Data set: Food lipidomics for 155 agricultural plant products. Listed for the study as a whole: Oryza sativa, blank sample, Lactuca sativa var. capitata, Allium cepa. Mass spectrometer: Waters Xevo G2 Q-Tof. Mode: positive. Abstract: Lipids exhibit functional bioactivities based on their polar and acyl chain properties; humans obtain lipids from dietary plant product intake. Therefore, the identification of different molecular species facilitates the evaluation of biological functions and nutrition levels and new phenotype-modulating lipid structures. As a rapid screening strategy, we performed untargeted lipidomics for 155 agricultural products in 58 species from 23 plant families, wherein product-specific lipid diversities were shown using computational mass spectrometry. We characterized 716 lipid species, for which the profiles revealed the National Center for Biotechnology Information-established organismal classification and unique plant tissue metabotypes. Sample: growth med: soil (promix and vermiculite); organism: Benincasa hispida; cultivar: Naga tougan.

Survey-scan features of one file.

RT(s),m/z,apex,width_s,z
573,808.8105,1.5e3,4,-
573,830.7827,1.0e3,2,1
573,785.7268,7.3e2,5,-
573,873.5743,5.5e2,4,-
573,910.8983,5.1e2,6,-
573,183.1495,8.4e2,2,-
573,794.7943,8.3e2,4,1
573,688.4947,6.8e2,3,-
573,575.4976,5.1e2,2,-
573,910.8530,5.0e2,3,-
573,851.8261,4.9e2,7,-
573,836.8235,4.7e2,3,-
573,547.5117,4.7e2,3,-
573,846.7980,4.3e2,4,-
574,860.8134,1.7e3,5,1
574,859.8205,1.2e3,2,-
574,896.8649,6.9e2,5,1
575,859.8034,1.2e3,4,-
575,1425.3848,6.5e2,1,-
575,780.5514,6.2e2,3,-
575,151.1203,4.7e2,6,-
575,908.8182,4.6e2,3,-
575,911.8758,3.7e2,4,-
575,147.9278,8.7e2,3,-
575,151.1235,7.1e2,6,-
575,507.5075,6.6e2,4,-
575,850.8100,5.9e2,3,-
575,1050.9303,5.8e2,6,-
575,139.1233,5.4e2,13,-
575,785.7405,4.5e2,4,-
575,894.5291,4.1e2,4,-
575,908.6624,3.4e2,1,-
575,188.9532,1.1e3,3,-
575,824.8298,5.1e2,3,-
575,850.8418,5.1e2,3,-
575,782.8110,4.6e2,2,-
575,547.5236,4.5e2,3,-
575,931.8340,8.5e2,4,-
575,712.5028,6.4e2,2,-
575,450.3559,4.4e2,1,-
576,710.4850,5.2e2,2,-
576,713.4755,4.2e2,4,-
576,930.8553,1.8e3,3,-
576,778.8035,8.5e2,5,-
576,823.8078,8.5e2,2,-
576,910.6557,4.2e2,2,-
576,714.5046,3.9e2,2,-
576,756.5502,3.7e2,2,-
576,794.8168,3.4e2,2,-
576,427.3753,6.5e2,9,-
576,932.8552,6.1e2,3,-
576,957.8589,5.8e2,1,-
576,691.5186,4.0e2,2,-
576,279.1645,3.9e2,2,-
576,712.4685,3.7e2,2,-
576,1365.4345,3.3e2,3,-
577,819.7860,5.4e2,2,1
577,971.8806,4.0e2,2,-
577,409.3880,3.3e2,3,-
577,147.9318,1.1e3,26,-
577,188.9579,9.8e2,14,-
577,155.1173,5.2e2,3,-
577,972.8963,6.7e2,2,-
577,183.1472,6.5e2,7,-
577,818.7636,6.0e2,3,-
577,156.1382,3.8e2,6,-
577,837.8705,3.8e2,1,-
578,907.5230,5.9e2,4,-
578,568.4264,3.3e2,3,-
578,149.9313,1.2e3,8,-
578,998.9268,6.3e2,2,-
578,758.5719,5.5e2,3,-
578,158.1537,3.4e2,2,-
578,190.9579,8.7e2,23,-
578,958.8648,7.4e2,1,-
578,777.8018,1.0e3,3,-
578,712.4905,6.2e2,9,-
578,279.1565,5.9e2,3,-
578,129.1013,5.7e2,2,-
578,695.4504,4.6e2,7,-
579,872.5839,1.2e3,3,-
579,778.8166,5.4e2,2,-
579,860.8221,5.2e2,3,-
579,892.5306,4.7e2,2,-
579,781.7572,3.9e2,1,-
579,285.2233,3.4e2,3,-
579,999.9004,3.3e2,2,-
579,871.5772,1.3e3,3,-
579,170.1510,7.1e2,1,-
579,766.6504,5.0e2,2,-
579,693.4486,4.4e2,3,-
579,690.5230,3.7e2,2,-
579,857.7792,3.4e2,2,-
579,536.4398,1.5e3,5,-
579,780.7922,8.6e2,2,-
579,959.8706,3.7e2,4,-
580,536.4324,1.2e3,2,-
580,688.4935,9.3e2,5,-
580,1000.9007,4.0e2,3,-
580,758.5860,3.8e2,7,-
580,998.8996,9.3e2,3,-
580,139.1188,6.1e2,2,-
580,690.4888,5.5e2,2,-
580,156.1347,4.4e2,3,-
580,856.8176,1.4e3,5,1
580,199.1691,6.0e2,2,-
580,999.9194,5.7e2,2,-
580,997.8897,4.9e2,5,-
580,780.5515,4.4e2,2,-
580,873.5738,4.2e2,4,-
580,907.5118,3.8e2,3,-
580,729.9761,4.7e2,6,-
581,893.5461,1.2e3,5,1
581,930.8335,6.4e2,2,1
581,409.3785,6.1e2,2,-
581,171.1420,4.8e2,4,-
581,689.4940,3.6e2,3,-
581,450.3605,3.5e2,2,-
581,128.1063,1.3e3,10,-
581,857.8048,8.2e2,4,-
581,690.5068,6.8e2,2,-
581,748.6238,5.5e2,2,-
581,427.3785,4.6e2,9,-
581,898.8372,6.2e2,5,-
581,1006.9047,4.1e2,3,-
582,1023.8744,6.6e2,1,-
582,688.4592,3.5e2,3,-
582,899.8675,3.5e2,2,-
582,197.1610,3.3e2,4,-
582,956.8609,1.5e3,2,-
582,856.8064,1.4e3,2,-
582,688.6938,1.2e3,5,1
582,958.8642,6.6e2,2,-
582,167.0320,4.6e2,6,-
582,1109.7361,3.2e2,2,-
582,872.5757,1.1e3,6,-
582,155.1148,4.7e2,2,-
582,898.8094,4.1e2,4,-
582,129.1003,3.9e2,3,-
582,553.4408,3.3e2,4,-
583,899.8313,6.1e2,4,-
583,427.3693,6.2e2,5,-
583,756.5567,5.4e2,3,-
584,886.8273,3.9e2,7,1
584,747.5996,1.2e3,4,-
584,949.6726,5.9e2,2,-
584,861.8110,4.1e2,4,-
584,730.4824,3.9e2,3,-
585,1111.7392,1.0e3,3,-
585,1136.9567,8.5e2,6,1
585,147.9262,4.4e2,5,-
585,880.8478,3.7e2,6,-
585,1077.9197,3.6e2,6,-
585,714.5215,3.5e2,6,-
585,881.8317,3.4e2,6,-
585,1064.9186,1.2e3,6,1
585,1112.7584,9.1e2,5,1
585,1046.8901,8.3e2,10,-
585,1110.7464,7.2e2,5,-
585,1034.9041,6.7e2,6,-
585,899.8187,6.0e2,2,-
585,1076.9340,5.0e2,3,-
585,901.8502,4.7e2,6,-
585,695.4603,4.1e2,8,-
585,301.2140,4.1e2,8,-
585,1099.8954,3.6e2,3,-
586,871.5629,1.2e3,8,-
586,1025.8315,9.3e2,4,1
586,449.3391,3.9e2,5,-
586,756.5406,3.5e2,4,-
587,1048.9117,1.6e3,5,-
587,949.6851,4.6e2,3,-
587,1090.9143,8.1e2,7,1
587,1026.8182,4.3e2,5,-
587,777.7740,3.8e2,4,-
587,139.1280,3.3e2,6,-
588,907.8532,7.3e2,6,-
588,782.5803,5.0e2,4,-
588,199.1717,4.6e2,4,-
588,1076.9171,3.7e2,3,-
588,129.1030,3.4e2,6,-
588,1111.7539,9.1e2,7,-
588,748.5940,9.0e2,3,-
588,690.4985,7.5e2,8,-
588,1035.8834,4.8e2,5,-
588,1150.9771,4.2e2,9,-
588,691.5163,3.6e2,6,-
588,892.5397,3.3e2,5,-
589,1111.7159,9.3e2,3,-
589,748.6208,6.3e2,5,-
589,982.8714,8.2e2,6,-
589,983.8865,7.2e2,5,-
589,894.5449,4.8e2,4,-
589,907.5024,4.1e2,6,-
590,688.4965,7.6e2,9,-
590,714.5108,5.7e2,6,-
590,1090.9435,5.4e2,4,-
590,784.5876,3.7e2,4,-
591,713.4802,1.0e3,4,-
591,982.8892,8.1e2,3,-
591,1063.8945,8.1e2,2,-
592,391.2784,1.4e3,5,-
592,806.7829,8.7e2,3,1
592,1048.9093,6.9e2,3,-
592,199.1653,5.8e2,4,-
592,1046.9035,4.6e2,4,-
592,896.5507,4.1e2,2,-
592,894.5136,3.5e2,5,-
592,1110.7535,3.4e2,2,-
593,147.9357,6.5e2,3,-
593,1428.9672,3.6e2,4,-
593,932.8644,8.6e2,2,1
593,156.1363,4.9e2,2,-
593,129.1024,4.3e2,2,-
593,149.0240,8.8e2,3,-
593,713.9789,4.4e2,5,1
593,807.8015,5.0e2,2,-
593,757.5428,4.7e2,3,-
594,758.5665,1.4e3,1,1
594,797.5170,1.3e3,2,-
594,892.5215,1.1e3,2,-
594,780.5500,1.0e3,3,-
594,891.5232,8.6e2,2,-
594,895.5535,8.5e2,2,-
594,894.5659,7.8e2,4,-
594,908.5280,7.6e2,2,1
594,937.5136,7.1e2,2,-
594,895.5175,6.9e2,4,-
594,338.3366,4.6e2,3,-
594,536.4344,1.2e3,11,-
594,892.5385,1.2e3,2,-
594,933.8563,8.6e2,3,-
594,690.5082,7.1e2,5,-
594,780.5319,6.9e2,3,-
594,955.6383,5.8e2,3,-
594,301.2130,3.6e2,2,-
594,784.5478,3.4e2,2,-
594,783.5803,3.4e2,2,-
595,125.1071,7.7e2,5,-
595,834.6118,6.3e2,2,-
595,712.4858,6.1e2,4,-
595,155.1208,5.7e2,2,-
595,716.5207,5.3e2,4,-
595,756.5599,5.2e2,5,-
595,756.5311,4.6e2,4,-
595,613.4832,3.8e2,2,-
595,785.5949,3.3e2,3,-
595,873.5616,6.0e2,2,-
595,933.8662,1.6e3,4,1
595,427.3728,5.7e2,4,-
595,128.1074,1.1e3,16,-
595,846.7985,7.2e2,3,-
595,1062.9321,5.5e2,3,-
595,858.8237,5.4e2,1,-
595,847.8210,5.0e2,2,-
595,156.1378,3.7e2,4,-
595,973.9023,3.6e2,2,-
595,450.3609,3.5e2,4,-
596,155.1161,4.8e2,11,-
596,219.1752,4.0e2,3,-
596,714.4696,5.6e2,1,-
596,786.5866,5.1e2,3,-
596,760.5696,4.2e2,2,-
596,167.0327,3.4e2,5,-
596,537.4431,6.4e2,4,-
596,756.5446,6.0e2,2,-
596,939.8923,5.9e2,2,-
596,199.1702,5.3e2,4,-
596,713.4849,5.0e2,2,-
596,158.1539,3.9e2,7,-
596,974.8930,1.2e3,2,-
596,955.6214,8.0e2,4,-
596,1498.4105,4.1e2,3,1
596,392.2915,4.1e2,4,-
596,901.8755,3.7e2,1,-
596,784.5907,3.3e2,3,-
597,688.5095,5.7e2,1,-
597,988.7188,5.2e2,3,-
597,888.8503,4.8e2,2,-
597,926.8581,6.4e2,4,-
597,989.7158,5.8e2,5,-
597,1015.9127,3.3e2,2,-
597,893.5428,1.2e3,3,-
597,139.1218,5.2e2,4,-
598,846.8081,7.6e2,2,1
598,906.8354,4.0e2,2,-
598,903.7970,3.4e2,4,-
598,939.8596,1.5e3,3,-
598,901.8256,7.0e2,1,-
598,129.1031,5.1e2,5,-
598,927.8686,4.3e2,5,-
598,968.8816,3.4e2,2,-
598,940.8791,1.8e3,6,-
598,941.8704,1.0e3,4,-
598,860.8118,8.7e2,6,-
598,188.9548,8.7e2,2,-
598,151.1258,5.6e2,4,-
598,909.5068,3.8e2,2,-
598,960.9014,3.5e2,3,-
598,114.0894,4.5e2,3,-
598,1501.4178,4.1e2,5,-
598,949.6970,3.5e2,3,-
599,901.8540,9.0e2,5,-
599,893.5655,5.8e2,2,-
599,1217.0710,5.1e2,5,-
599,912.8401,4.9e2,4,-
599,901.8130,7.0e2,2,-
599,695.4502,4.4e2,4,-
599,1021.8519,3.3e2,3,-
599,871.5722,1.6e3,6,-
599,450.3556,5.5e2,2,-
599,947.6835,4.2e2,2,-
599,689.4922,4.1e2,4,-
599,714.5192,4.1e2,3,-
600,958.8674,1.1e3,3,-
600,536.4467,9.8e2,2,-
600,652.6880,9.0e2,4,-
600,183.1495,8.4e2,9,-
600,170.1307,1.4e3,7,-
600,111.0920,1.0e3,18,-
600,653.7034,6.5e2,1,-
600,989.6980,6.1e2,1,-
600,714.4829,3.8e2,2,-
600,758.5828,3.7e2,1,-
600,693.7197,3.6e2,2,-
600,958.8843,1.5e3,4,-
600,941.8929,1.1e3,2,-
600,894.5453,8.1e2,5,-
600,710.4753,7.1e2,2,-
600,987.7095,5.2e2,2,-
600,791.7534,5.1e2,2,-
600,156.1386,4.4e2,3,-
600,279.1598,4.2e2,5,-
600,688.4888,1.0e3,9,-
600,793.8081,3.9e2,2,-
600,689.4785,3.8e2,1,-
600,864.8261,3.2e2,4,-
601,392.2825,5.2e2,4,-
601,846.8260,3.9e2,3,-
601,1000.9287,3.7e2,5,-
601,959.8858,8.8e2,5,1
601,128.1040,7.0e2,2,-
601,301.2184,4.9e2,2,-
601,121.1233,3.7e2,2,-
601,171.1498,5.9e2,5,-
601,142.1222,4.4e2,2,-
601,784.5938,3.8e2,1,-
601,689.5022,3.6e2,2,-
602,958.8704,1.2e3,2,-
602,427.3793,4.9e2,9,-
602,920.8548,3.5e2,6,-
602,155.1171,6.8e2,8,-
602,694.7194,4.8e2,1,-
602,545.4986,3.6e2,2,-
602,1000.9493,3.3e2,3,-
602,652.6941,1.1e3,4,1
602,125.1084,1.1e3,1,-
602,139.1244,6.3e2,1,-
602,908.5087,5.5e2,2,-
602,158.1532,3.7e2,3,-
602,792.7889,1.8e3,6,1
602,894.5519,7.1e2,2,-
602,427.3674,4.5e2,3,-
603,536.4345,1.4e3,11,-
603,895.5402,1.0e3,3,-
603,859.7909,6.5e2,2,-
603,409.3870,4.6e2,2,-
603,1020.8578,3.9e2,2,-
603,714.4945,3.8e2,3,-
603,137.1032,3.5e2,2,-
603,893.5361,1.6e3,4,-
603,712.4939,6.9e2,6,-
603,537.4514,5.5e2,3,-
603,301.2107,5.0e2,2,-
603,279.1567,4.7e2,2,-
603,920.8803,4.0e2,2,-
603,849.8368,1.7e3,6,-
603,793.7842,6.6e2,2,-
603,257.2482,5.1e2,3,-
603,690.7111,4.8e2,3,-
603,1021.8906,4.0e2,3,-
603,653.7179,3.5e2,3,-
603,822.8359,3.3e2,2,-
603,147.9289,9.3e2,2,-
603,851.8470,7.3e2,4,-
603,836.8472,5.7e2,5,1
603,195.1235,4.1e2,2,-
603,1427.9686,3.8e2,2,-
604,147.9366,8.2e2,2,-
604,142.1238,5.2e2,2,-
604,716.5065,3.2e2,2,-
604,155.1197,7.4e2,3,-
604,899.8154,6.1e2,2,-
604,878.8463,5.9e2,1,1
604,114.0965,3.9e2,2,-
604,690.5157,7.6e2,1,-
604,171.1465,5.6e2,3,-
604,895.5293,3.7e2,5,-
604,199.1727,3.3e2,3,-
604,872.5572,5.4e2,2,-
